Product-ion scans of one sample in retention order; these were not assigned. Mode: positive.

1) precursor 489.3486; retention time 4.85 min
145.1064 ; intensité 11
155.1082 ; intensité 10
167.1412 ; intensité 12
191.0227 ; intensité 9
191.1104 ; intensité 11
207.1098 ; intensité 10
237.1837 ; intensité 10
247.0852 ; intensité 10
280.2282 ; intensité 13
289.2590 ; intensité 10
343.2286 ; intensité 8
352.7598 ; intensité 10
389.3160 ; intensité 10
408.2964 ; intensité 9
412.7106 ; intensité 9
471.3460 ; intensité 14
474.3782 ; intensité 8
479.1700 ; intensité 10
486.3263 ; intensité 28
487.2445 ; intensité 13
487.3338 ; intensité 100
489.3495 ; intensité 47

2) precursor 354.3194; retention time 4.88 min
77.0042 ; intensité 12
89.0419 ; intensité 8
97.0977 ; intensité 10
99.0790 ; intensité 9
117.0699 ; intensité 11
125.1326 ; intensité 11
127.0967 ; intensité 9
129.0705 ; intensité 12
131.0859 ; intensité 14
151.1485 ; intensité 16
155.9581 ; intensité 16
211.1284 ; intensité 12
259.0823 ; intensité 11
293.2116 ; intensité 11
313.2943 ; intensité 14
315.2923 ; intensité 9
329.1985 ; intensité 9
331.2983 ; intensité 100
336.2062 ; intensité 10
339.3426 ; intensité 10
349.3188 ; intensité 15
350.3181 ; intensité 9

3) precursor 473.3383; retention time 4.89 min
135.0673 ; intensité 10
147.1145 ; intensité 9
171.0941 ; intensité 10
171.1395 ; intensité 8
175.0405 ; intensité 13
203.1747 ; intensité 7
205.1180 ; intensité 10
211.1408 ; intensité 20
225.0791 ; intensité 8
284.0939 ; intensité 7
285.2547 ; intensité 7
329.2468 ; intensité 8
337.2073 ; intensité 6
343.2281 ; intensité 6
355.2556 ; intensité 9
391.3643 ; intensité 11
411.8264 ; intensité 11
417.3111 ; intensité 8
427.2364 ; intensité 12
442.3510 ; intensité 12
447.2342 ; intensité 9
473.3412 ; intensité 100

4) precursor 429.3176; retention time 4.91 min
163.0007 ; intensité 13
188.0228 ; intensité 7
199.1443 ; intensité 8
210.1219 ; intensité 16
219.2218 ; intensité 12
235.1891 ; intensité 9
248.8222 ; intensité 12
251.1944 ; intensité 14
276.1162 ; intensité 11
283.9802 ; intensité 8
304.2319 ; intensité 8
311.2940 ; intensité 26
322.1710 ; intensité 8
343.2249 ; intensité 11
369.2773 ; intensité 9
382.8192 ; intensité 10
387.1883 ; intensité 23
389.3470 ; intensité 11
413.3304 ; intensité 8
427.1843 ; intensité 13
427.3038 ; intensité 12
429.3204 ; intensité 100

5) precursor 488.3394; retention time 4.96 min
113.0995 ; intensité 16
155.1041 ; intensité 17
157.0826 ; intensité 16
169.1241 ; intensité 25
223.1727 ; intensité 22
225.0928 ; intensité 18
253.2449 ; intensité 15
259.2400 ; intensité 15
307.2284 ; intensité 16
311.3165 ; intensité 15
318.9094 ; intensité 19
337.2009 ; intensité 16
337.2551 ; intensité 23
343.2736 ; intensité 18
363.2429 ; intensité 22
365.1919 ; intensité 20
427.3066 ; intensité 18
450.2316 ; intensité 19
471.3403 ; intensité 44
485.3214 ; intensité 100
486.3263 ; intensité 52
488.3454 ; intensité 83

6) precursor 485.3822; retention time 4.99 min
151.1126 ; intensité 79
183.1171 ; intensité 44
291.2350 ; intensité 53
292.2353 ; intensité 75
319.2681 ; intensité 100
335.2235 ; intensité 45
343.2197 ; intensité 84
348.2623 ; intensité 67
403.3683 ; intensité 33
411.3342 ; intensité 36
413.3306 ; intensité 63
414.3419 ; intensité 36
419.3480 ; intensité 35
423.3475 ; intensité 51
431.3537 ; intensité 99
432.3320 ; intensité 43
445.2256 ; intensité 35
447.3463 ; intensité 33
449.3581 ; intensité 52
466.2212 ; intensité 36
482.2955 ; intensité 65
483.3015 ; intensité 64

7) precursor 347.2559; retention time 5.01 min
155.1788 ; intensité 7
172.9780 ; intensité 10
174.0079 ; intensité 7
180.1135 ; intensité 7
182.0248 ; intensité 6
257.2204 ; intensité 9
258.0256 ; intensité 8
279.8964 ; intensité 5
302.0396 ; intensité 7
306.6726 ; intensité 4
317.1763 ; intensité 4
331.2204 ; intensité 6
336.7199 ; intensité 8
345.2579 ; intensité 6
345.3762 ; intensité 12
347.2556 ; intensité 100

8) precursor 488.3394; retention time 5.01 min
136.0080 ; intensité 14
193.1554 ; intensité 16
199.1377 ; intensité 15
209.1514 ; intensité 18
245.2272 ; intensité 37
271.1634 ; intensité 16
278.2248 ; intensité 19
291.2357 ; intensité 28
294.2612 ; intensité 30
299.2744 ; intensité 18
319.2632 ; intensité 27
331.2599 ; intensité 22
389.3467 ; intensité 17
405.3750 ; intensité 16
431.3551 ; intensité 35
435.3310 ; intensité 15
449.3605 ; intensité 21
455.3741 ; intensité 15
467.3781 ; intensité 27
471.3575 ; intensité 17
485.3365 ; intensité 19
488.3351 ; intensité 100

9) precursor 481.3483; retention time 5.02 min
109.0930 ; intensité 5
135.1229 ; intensité 7
164.1515 ; intensité 5
217.1588 ; intensité 5
252.1361 ; intensité 5
263.2403 ; intensité 6
291.2433 ; intensité 8
299.2619 ; intensité 5
333.1781 ; intensité 5
337.2433 ; intensité 8
339.2555 ; intensité 18
366.9759 ; intensité 9
401.3068 ; intensité 5
413.3371 ; intensité 8
419.4107 ; intensité 5
424.3351 ; intensité 6
431.3421 ; intensité 5
465.3548 ; intensité 7
467.3793 ; intensité 9
479.3306 ; intensité 17
479.3639 ; intensité 14
481.3478 ; intensité 100

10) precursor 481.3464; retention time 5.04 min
97.0670 ; intensité 44
140.0680 ; intensité 49
193.1560 ; intensité 46
209.1153 ; intensité 39
277.2134 ; intensité 56
283.2166 ; intensité 40
291.2859 ; intensité 43
324.2366 ; intensité 54
324.7400 ; intensité 42
344.1081 ; intensité 50
371.3307 ; intensité 49
388.3254 ; intensité 43
395.0689 ; intensité 44
404.1946 ; intensité 71
405.3380 ; intensité 40
418.3311 ; intensité 61
427.8252 ; intensité 56
443.3208 ; intensité 67
462.3684 ; intensité 49
463.3046 ; intensité 44
467.3793 ; intensité 79
479.3513 ; intensité 100

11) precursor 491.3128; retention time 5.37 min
111.0806 ; intensité 10
113.0603 ; intensité 11
162.9116 ; intensité 10
205.0715 ; intensité 11
209.1036 ; intensité 16
211.0657 ; intensité 13
230.1547 ; intensité 12
268.1407 ; intensité 36
269.1404 ; intensité 11
279.2349 ; intensité 14
303.2357 ; intensité 12
313.2163 ; intensité 14
329.2424 ; intensité 13
365.2992 ; intensité 14
431.3871 ; intensité 12
441.3779 ; intensité 11
475.3777 ; intensité 32
476.3890 ; intensité 12
488.3317 ; intensité 15
489.3540 ; intensité 100
489.4015 ; intensité 13
491.3104 ; intensité 55

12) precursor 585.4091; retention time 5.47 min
140.0590 ; intensité 4
171.0990 ; intensité 4
226.7931 ; intensité 4
319.2316 ; intensité 5
337.2369 ; intensité 5
339.2517 ; intensité 4
343.2156 ; intensité 9
344.7562 ; intensité 4
361.2327 ; intensité 84
362.1557 ; intensité 4
362.2361 ; intensité 24
472.3524 ; intensité 4
504.2749 ; intensité 7
505.2759 ; intensité 9
565.3810 ; intensité 9
566.3932 ; intensité 5
582.3993 ; intensité 6
583.2458 ; intensité 8
583.3520 ; intensité 5
583.3970 ; intensité 5
583.4415 ; intensité 7
585.4109 ; intensité 100

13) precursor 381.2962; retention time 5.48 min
163.0291 ; intensité 2
169.0321 ; intensité 2
172.9925 ; intensité 2
181.0450 ; intensité 3
185.0088 ; intensité 7
189.0032 ; intensité 3
190.0062 ; intensité 2
193.0547 ; intensité 3
203.0264 ; intensité 4
205.0162 ; intensité 2
215.0385 ; intensité 3
225.0412 ; intensité 4
243.0664 ; intensité 2
255.0849 ; intensité 2
309.1412 ; intensité 2
337.1540 ; intensité 3
338.3402 ; intensité 6
339.1782 ; intensité 9
357.1237 ; intensité 3
357.1913 ; intensité 15
357.2291 ; intensité 2
381.2973 ; intensité 100

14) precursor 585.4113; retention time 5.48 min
127.0790 ; intensité 2
140.0679 ; intensité 3
262.0697 ; intensité 2
288.1266 ; intensité 2
293.2062 ; intensité 3
299.1390 ; intensité 3
303.1693 ; intensité 2
305.2428 ; intensité 4
311.1574 ; intensité 2
315.2657 ; intensité 2
317.2184 ; intensité 2
339.2590 ; intensité 2
343.2226 ; intensité 2
361.2319 ; intensité 100
362.2362 ; intensité 23
363.2422 ; intensité 6
379.2439 ; intensité 3
565.3861 ; intensité 3
582.3815 ; intensité 3
583.2563 ; intensité 4
583.3920 ; intensité 8
585.4066 ; intensité 82

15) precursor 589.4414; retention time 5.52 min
140.0746 ; intensité 7
171.1024 ; intensité 12
203.1265 ; intensité 9
279.2259 ; intensité 8
292.2245 ; intensité 10
305.2469 ; intensité 14
328.1468 ; intensité 6
339.2520 ; intensité 26
361.2366 ; intensité 9
362.2414 ; intensité 9
439.2444 ; intensité 6
505.2812 ; intensité 7
509.3032 ; intensité 6
555.4480 ; intensité 8
556.4492 ; intensité 6
573.4494 ; intensité 8
574.4584 ; intensité 6
575.4903 ; intensité 9
586.4109 ; intensité 30
587.4206 ; intensité 37
587.5489 ; intensité 100
589.4450 ; intensité 64

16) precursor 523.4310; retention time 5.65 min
175.1524 ; intensité 9
205.1554 ; intensité 10
221.1516 ; intensité 9
235.1752 ; intensité 12
279.2315 ; intensité 21
375.3075 ; intensité 9
379.2899 ; intensité 9
391.3524 ; intensité 8
405.3755 ; intensité 9
406.3782 ; intensité 10
419.3919 ; intensité 13
467.3884 ; intensité 14
469.4039 ; intensité 9
485.3992 ; intensité 16
488.4184 ; intensité 11
503.4084 ; intensité 100
504.4135 ; intensité 20
505.4251 ; intensité 50
506.4303 ; intensité 12
520.4059 ; intensité 11
521.3465 ; intensité 9
521.4210 ; intensité 21

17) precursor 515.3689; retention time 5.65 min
108.0918 ; intensité 12
159.1133 ; intensité 13
179.1422 ; intensité 18
189.1105 ; intensité 14
217.1745 ; intensité 11
237.1460 ; intensité 37
239.1633 ; intensité 18
245.1477 ; intensité 11
247.1648 ; intensité 47
254.0771 ; intensité 11
265.1793 ; intensité 100
272.9334 ; intensité 11
273.1834 ; intensité 23
274.1936 ; intensité 11
291.1988 ; intensité 39
292.1939 ; intensité 12
333.2861 ; intensité 15
341.2964 ; intensité 11
368.2875 ; intensité 14
453.2176 ; intensité 11
465.3766 ; intensité 16
512.4924 ; intensité 18

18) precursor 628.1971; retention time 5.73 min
223.0643 ; intensité 44
224.0647 ; intensité 16
225.0438 ; intensité 18
225.0681 ; intensité 14
266.9961 ; intensité 31
281.0540 ; intensité 21
285.0090 ; intensité 24
297.0786 ; intensité 21
299.0599 ; intensité 63
331.1030 ; intensité 28
341.0223 ; intensité 16
355.0704 ; intensité 72
356.0717 ; intensité 48
357.0638 ; intensité 18
358.0609 ; intensité 14
361.0232 ; intensité 15
371.1000 ; intensité 100
372.1004 ; intensité 83
373.0944 ; intensité 25
445.1188 ; intensité 19
446.1040 ; intensité 17
591.3908 ; intensité 14

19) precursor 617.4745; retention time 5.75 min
289.9402 ; intensité 1
292.9180 ; intensité 1
319.2193 ; intensité 1
335.2193 ; intensité 1
337.2331 ; intensité 3
338.2383 ; intensité 1
339.2517 ; intensité 9
340.2520 ; intensité 2
393.9676 ; intensité 1
413.9724 ; intensité 1
475.9917 ; intensité 1
477.9869 ; intensité 1
540.0052 ; intensité 2
558.0099 ; intensité 1
614.4528 ; intensité 1
615.3824 ; intensité 1
615.4604 ; intensité 15
615.5829 ; intensité 1
617.4751 ; intensité 100

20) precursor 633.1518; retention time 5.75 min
211.0536 ; intensité 6
224.0295 ; intensité 8
233.1728 ; intensité 6
299.0580 ; intensité 13
303.1074 ; intensité 7
306.1008 ; intensité 7
331.0981 ; intensité 28
332.1131 ; intensité 19
334.8966 ; intensité 6
335.2256 ; intensité 9
343.1028 ; intensité 10
358.0703 ; intensité 10
461.3571 ; intensité 9
463.8397 ; intensité 10
501.2410 ; intensité 8
585.9719 ; intensité 6
616.4690 ; intensité 10
618.3160 ; intensité 6
630.2232 ; intensité 15
630.4291 ; intensité 8
631.4567 ; intensité 43
633.1483 ; intensité 100

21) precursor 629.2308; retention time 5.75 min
167.0550 ; intensité 11
225.0646 ; intensité 10
232.1066 ; intensité 8
285.0081 ; intensité 15
298.0795 ; intensité 11
299.0863 ; intensité 10
317.1188 ; intensité 9
331.1026 ; intensité 100
332.1051 ; intensité 19
339.1611 ; intensité 8
343.1014 ; intensité 57
344.1043 ; intensité 23
355.0686 ; intensité 37
356.0718 ; intensité 10
371.1000 ; intensité 38
372.1090 ; intensité 9
373.0996 ; intensité 19
429.0862 ; intensité 10
597.4834 ; intensité 10
613.4338 ; intensité 10
627.3137 ; intensité 8
629.2328 ; intensité 58

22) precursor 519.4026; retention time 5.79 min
135.1158 ; intensité 3
201.8795 ; intensité 3
207.1731 ; intensité 3
223.1733 ; intensité 4
237.1439 ; intensité 7
239.1285 ; intensité 3
239.1608 ; intensité 100
240.1657 ; intensité 16
257.1723 ; intensité 3
261.0262 ; intensité 3
265.1757 ; intensité 4
265.2122 ; intensité 3
295.2234 ; intensité 8
303.2295 ; intensité 20
304.2327 ; intensité 6
375.3355 ; intensité 5
377.3570 ; intensité 3
487.4165 ; intensité 5
503.4189 ; intensité 7
505.4163 ; intensité 9
517.3824 ; intensité 16
519.4045 ; intensité 70

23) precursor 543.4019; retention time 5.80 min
136.0249 ; intensité 2
173.0756 ; intensité 3
211.0952 ; intensité 2
245.1456 ; intensité 3
247.1550 ; intensité 2
261.1451 ; intensité 12
284.2632 ; intensité 2
289.9005 ; intensité 2
305.1709 ; intensité 2
311.2968 ; intensité 3
321.2343 ; intensité 3
351.2829 ; intensité 2
352.1410 ; intensité 3
405.3293 ; intensité 2
469.4051 ; intensité 2
506.4245 ; intensité 2
534.8809 ; intensité 2
540.2208 ; intensité 2
540.4103 ; intensité 3
540.5429 ; intensité 7
541.3817 ; intensité 3
543.4001 ; intensité 100

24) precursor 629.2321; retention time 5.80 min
125.1269 ; intensité 13
144.0789 ; intensité 12
157.0827 ; intensité 10
199.0293 ; intensité 9
218.1870 ; intensité 10
263.1360 ; intensité 12
331.1010 ; intensité 100
331.1886 ; intensité 9
332.1087 ; intensité 31
337.1686 ; intensité 12
339.2487 ; intensité 9
343.1014 ; intensité 41
344.1082 ; intensité 9
393.1999 ; intensité 10
447.1036 ; intensité 11
459.2762 ; intensité 12
488.2872 ; intensité 11
593.4166 ; intensité 16
613.5023 ; intensité 10
626.3938 ; intensité 15
627.4367 ; intensité 28
629.2256 ; intensité 72

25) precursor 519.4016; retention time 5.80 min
125.1281 ; intensité 5
133.1027 ; intensité 8
165.1629 ; intensité 8
219.1745 ; intensité 6
223.1686 ; intensité 7
237.1366 ; intensité 5
237.1820 ; intensité 8
239.1621 ; intensité 100
240.1685 ; intensité 11
257.1700 ; intensité 6
303.2255 ; intensité 15
304.2350 ; intensité 6
339.1404 ; intensité 5
371.3074 ; intensité 5
377.2733 ; intensité 7
391.3557 ; intensité 9
485.3974 ; intensité 6
503.3994 ; intensité 13
505.4249 ; intensité 8
506.4398 ; intensité 7
517.3817 ; intensité 16
519.4034 ; intensité 95

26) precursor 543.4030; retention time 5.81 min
137.0606 ; intensité 3
159.1106 ; intensité 3
215.2089 ; intensité 3
237.1785 ; intensité 3
245.1511 ; intensité 5
261.1445 ; intensité 14
262.1435 ; intensité 2
263.1422 ; intensité 3
311.2907 ; intensité 3
319.2304 ; intensité 6
405.2958 ; intensité 3
451.3187 ; intensité 3
487.7689 ; intensité 3
496.7886 ; intensité 3
498.8797 ; intensité 3
499.2889 ; intensité 3
500.9128 ; intensité 3
524.4399 ; intensité 3
527.4128 ; intensité 5
527.8333 ; intensité 3
540.5281 ; intensité 4
543.4024 ; intensité 100

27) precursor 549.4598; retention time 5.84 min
135.1168 ; intensité 26
137.0583 ; intensité 26
165.1642 ; intensité 47
202.1414 ; intensité 26
203.1804 ; intensité 28
217.1937 ; intensité 28
237.1827 ; intensité 50
299.2007 ; intensité 30
334.0453 ; intensité 26
369.2809 ; intensité 38
397.8194 ; intensité 26
402.3456 ; intensité 27
404.3753 ; intensité 33
420.3939 ; intensité 35
461.3636 ; intensité 31
529.4324 ; intensité 52
531.4398 ; intensité 43
533.4580 ; intensité 53
534.4604 ; intensité 36
546.4186 ; intensité 36
547.3696 ; intensité 70
547.4279 ; intensité 100

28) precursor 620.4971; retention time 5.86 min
227.9247 ; intensité 9
232.9209 ; intensité 5
269.9315 ; intensité 6
289.9394 ; intensité 11
331.9615 ; intensité 5
333.9576 ; intensité 6
337.2322 ; intensité 18
339.2511 ; intensité 17
353.9573 ; intensité 7
393.9689 ; intensité 8
415.9640 ; intensité 4
455.9952 ; intensité 6
475.9951 ; intensité 8
477.9877 ; intensité 16
520.0035 ; intensité 4
540.0023 ; intensité 34
541.0093 ; intensité 5
558.0109 ; intensité 8
589.3817 ; intensité 5
617.4710 ; intensité 100
618.4775 ; intensité 38
620.4980 ; intensité 23

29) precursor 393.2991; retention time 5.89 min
81.0683 ; intensité 14
131.9579 ; intensité 9
149.0213 ; intensité 100
150.0258 ; intensité 14
167.0298 ; intensité 19
201.9477 ; intensité 8
217.1989 ; intensité 8
222.9860 ; intensité 20
239.8495 ; intensité 10
256.1659 ; intensité 13
263.1273 ; intensité 8
279.1490 ; intensité 11
281.1721 ; intensité 11
320.2015 ; intensité 10
331.1039 ; intensité 16
389.2389 ; intensité 8

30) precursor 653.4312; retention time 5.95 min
175.0071 ; intensité 8
193.1558 ; intensité 8
262.2623 ; intensité 6
269.1274 ; intensité 6
347.2014 ; intensité 7
351.1933 ; intensité 8
352.9097 ; intensité 7
371.1686 ; intensité 25
372.1857 ; intensité 8
373.1672 ; intensité 19
373.1901 ; intensité 20
389.1874 ; intensité 13
390.1871 ; intensité 7
391.1988 ; intensité 100
392.2104 ; intensité 21
393.1957 ; intensité 33
394.1977 ; intensité 8
449.1743 ; intensité 6
578.5013 ; intensité 6
619.4247 ; intensité 22
621.4619 ; intensité 6
651.4012 ; intensité 9

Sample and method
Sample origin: Homo sapiens
Acquired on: maXis
Preparation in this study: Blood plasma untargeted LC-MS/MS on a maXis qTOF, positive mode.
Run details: time: 005 min after dosing; treatment: probe drugs (omeprazole, dextromethorphan, caffeine, midazolam); material: blood plasma; clinical group: after antibiotics; method: LC-MS/MS positive mode maXis
Dataset: INN - Drug Metabolism Blood
Accession: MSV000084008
